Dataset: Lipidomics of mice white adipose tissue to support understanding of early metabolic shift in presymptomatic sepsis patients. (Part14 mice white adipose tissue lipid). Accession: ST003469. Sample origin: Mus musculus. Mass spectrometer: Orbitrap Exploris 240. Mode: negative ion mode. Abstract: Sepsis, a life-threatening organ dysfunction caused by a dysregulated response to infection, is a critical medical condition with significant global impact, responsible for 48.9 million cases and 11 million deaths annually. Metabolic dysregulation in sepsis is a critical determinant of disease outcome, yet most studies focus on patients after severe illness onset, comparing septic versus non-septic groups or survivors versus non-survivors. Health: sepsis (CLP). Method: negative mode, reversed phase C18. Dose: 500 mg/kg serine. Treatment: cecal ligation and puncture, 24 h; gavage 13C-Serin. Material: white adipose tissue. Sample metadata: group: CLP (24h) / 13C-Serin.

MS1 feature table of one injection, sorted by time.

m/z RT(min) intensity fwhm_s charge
766.537 8.92 1.0e5 11 1
764.524 8.94 1.9e5 17 -
838.596 8.95 3.4e5 12 1
672.497 8.98 2.2e5 9 -
893.154 8.99 1.2e5 8 1
772.330 9.00 1.5e5 11 -
830.358 9.00 1.3e5 11 -
503.140 9.00 1.0e5 46 -
797.331 9.01 1.9e5 11 1
818.332 9.01 1.8e5 10 1
1085.128 9.02 5.2e5 10 -
720.487 9.02 2.3e5 8 1
828.361 9.02 2.1e5 9 -
819.464 9.02 2.0e5 8 -
794.383 9.02 2.0e5 8 1
693.468 9.02 1.6e5 8 1
895.154 9.02 9.8e4 8 -
775.457 9.03 5.8e5 8 1
1086.129 9.03 5.7e5 8 1
702.499 9.03 3.6e5 7 -
920.457 9.03 2.8e5 10 -
770.487 9.03 2.5e5 8 -
491.359 9.03 1.6e5 11 1
951.234 9.03 1.1e5 12 1
868.441 9.03 1.0e5 10 -
492.109 9.04 2.4e5 39 -
988.444 9.04 1.4e5 9 1
1050.416 9.04 1.1e5 9 1
780.470 9.06 1.7e5 10 1
982.428 9.06 1.4e5 9 1
829.363 9.06 1.3e5 10 -
318.937 9.06 1.2e5 14 -
867.435 9.06 1.2e5 10 -
926.475 9.06 9.8e4 9 1
790.500 9.07 8.0e5 9 1
852.470 9.07 5.5e5 9 1
854.591 9.07 4.2e5 11 1
820.475 9.07 1.8e5 9 1
308.908 9.07 1.4e5 140 -
494.106 9.08 2.1e5 33 -
921.461 9.08 1.4e5 10 1
800.326 9.08 1.3e5 11 -
981.427 9.08 1.1e5 8 -
858.486 9.09 2.4e5 10 1
807.486 9.09 1.3e5 7 -
504.135 9.10 2.3e5 42 -
1026.160 9.10 2.0e5 11 1
1025.156 9.10 1.7e5 11 -
727.107 9.11 3.9e5 8 1
907.207 9.11 2.0e5 10 1
970.202 9.11 1.9e5 9 -
972.201 9.11 1.3e5 9 1
817.157 9.12 7.8e5 9 1
215.868 9.12 5.7e5 123 -
217.866 9.12 3.7e5 122 -
502.138 9.12 3.2e5 88 -
996.094 9.12 1.6e5 7 1
944.184 9.12 1.5e5 8 -
843.585 9.12 1.3e5 11 1
1021.199 9.13 2.9e5 9 1
672.278 9.13 1.1e5 7 1
977.172 9.13 1.0e5 8 1
1006.124 9.14 3.4e5 8 1
971.204 9.14 1.7e5 8 -
945.182 9.14 1.5e5 10 1
943.183 9.14 1.4e5 9 -
953.122 9.18 1.2e5 13 -
790.539 9.19 1.1e5 10 1
231.918 9.20 2.5e5 123 -
752.523 9.20 2.3e5 9 1
816.516 9.21 1.8e5 14 1
766.538 9.22 1.4e5 13 1
878.486 9.22 1.1e5 14 1
955.121 9.22 1.0e5 14 1
976.505 9.26 1.4e5 12 1
914.534 9.26 1.3e5 10 1
846.547 9.28 4.6e5 11 1
750.535 9.28 2.8e5 15 -
908.517 9.28 2.7e5 11 1
768.531 9.30 1.5e5 11 -
703.497 9.30 1.0e5 9 1
778.322 9.31 1.2e5 9 1
774.325 9.33 3.8e5 10 1
838.559 9.33 3.0e5 12 1
784.353 9.33 1.8e5 9 1
814.596 9.34 3.8e5 13 1
863.568 9.40 1.1e5 9 1
702.289 9.43 1.8e5 8 1
698.294 9.45 5.0e5 9 1
708.322 9.45 2.0e5 9 -
710.320 9.45 1.4e5 9 -
297.869 9.48 1.2e5 80 -
828.470 9.48 1.0e5 12 1
227.894 9.52 1.1e5 103 -
1086.129 9.53 2.2e5 9 1
766.500 9.53 1.8e5 10 1
834.369 9.53 1.4e5 10 1
1085.128 9.54 2.0e5 10 -
934.533 9.55 4.0e5 12 -
824.340 9.55 2.3e5 12 1
801.613 9.56 1.5e5 9 1
984.133 9.57 6.1e5 8 1
993.166 9.57 2.0e5 8 -
934.217 9.57 1.5e5 7 1
1030.120 9.57 1.4e5 8 1
821.565 9.57 1.4e5 10 -
856.537 9.57 1.4e5 12 1
872.563 9.58 8.0e5 12 1
990.165 9.58 5.8e5 8 1
1008.123 9.58 3.3e5 12 1
728.523 9.58 3.1e5 9 1
794.547 9.58 2.9e5 12 1
1002.520 9.58 2.6e5 12 1
940.550 9.58 2.4e5 12 1
935.536 9.58 2.3e5 11 1
994.186 9.58 1.5e5 8 1
1070.508 9.58 1.4e5 12 1
933.215 9.58 1.4e5 9 -
888.536 9.58 1.1e5 11 1
753.512 9.58 1.0e5 10 1
727.108 9.59 4.0e5 8 1
907.207 9.59 3.6e5 8 1
961.081 9.59 2.4e5 9 -
960.079 9.59 2.4e5 10 -
970.200 9.59 2.0e5 12 1
203.087 9.59 1.8e5 14 -
1009.551 9.59 1.1e5 10 -
995.502 9.59 1.1e5 12 1
889.196 9.59 1.0e5 6 1
968.113 9.59 1.0e5 9 1
962.078 9.60 3.7e5 9 1
996.096 9.60 2.4e5 12 1
1064.492 9.60 1.3e5 12 -
862.534 9.60 1.3e5 12 1
979.170 9.60 1.1e5 12 -
1006.124 9.62 4.5e5 12 1
943.184 9.62 2.2e5 10 1
977.171 9.62 1.8e5 10 -
986.134 9.62 1.2e5 9 1
1021.199 9.63 4.3e5 12 1
945.182 9.63 2.7e5 8 1
921.150 9.63 1.3e5 8 1
1048.013 9.63 9.8e4 10 -
760.528 9.67 1.0e5 11 1
827.628 9.68 1.0e5 11 1
263.889 9.69 2.2e5 123 -
750.542 9.69 1.4e5 12 1
774.544 9.70 1.4e5 11 1
674.399 9.77 1.1e5 8 1
661.369 9.78 8.2e5 8 1
671.398 9.79 6.7e5 9 1
766.539 9.79 2.9e5 10 1
697.346 9.79 2.1e5 7 1
652.474 9.79 1.9e5 9 -
724.528 9.80 5.0e5 18 1
681.427 9.81 3.3e5 9 1
1085.128 9.81 2.0e5 10 1
271.921 9.82 1.9e5 94 -
990.566 9.83 1.7e5 12 -
921.500 9.83 1.1e5 8 -
494.245 9.83 1.1e5 25 -
1114.508 9.83 9.8e4 12 -
788.544 9.84 7.4e5 13 1
922.578 9.84 6.1e5 11 1
844.562 9.84 2.1e5 11 1
988.484 9.84 9.9e4 12 1
858.526 9.85 2.9e5 10 1
912.550 9.85 1.0e5 12 -
984.548 9.87 3.3e5 11 1
898.578 9.87 2.5e5 14 -
920.496 9.87 1.8e5 10 -
906.555 9.87 1.2e5 11 1
1042.120 9.87 9.9e4 14 -
871.581 9.88 1.1e5 9 -
804.106 9.89 5.8e5 11 -
1052.536 9.89 1.8e5 11 1
960.548 9.89 1.4e5 13 1
977.150 9.89 1.0e5 9 -
991.569 9.89 1.0e5 10 2
805.104 9.90 4.9e5 10 1
1056.043 9.90 1.8e5 8 1
963.119 9.90 1.7e5 7 1
996.076 9.90 1.6e5 8 1
982.044 9.91 1.8e5 8 1
993.073 9.91 1.3e5 9 1
899.581 9.91 1.3e5 14 -
1037.119 9.91 1.2e5 8 1
985.041 9.91 1.1e5 9 -
803.105 9.92 8.0e5 12 -
1048.012 9.92 2.0e5 7 1
1046.014 9.92 1.6e5 8 1
986.044 9.92 1.4e5 9 1
833.600 9.92 1.1e5 14 -
1040.121 9.93 1.1e5 14 -
984.042 9.94 1.9e5 9 -
700.528 9.96 1.0e5 11 -
1025.160 9.97 1.4e5 11 -
880.606 9.99 2.4e5 11 1
1071.167 9.99 1.8e5 9 1
1026.162 10.00 1.5e5 9 -
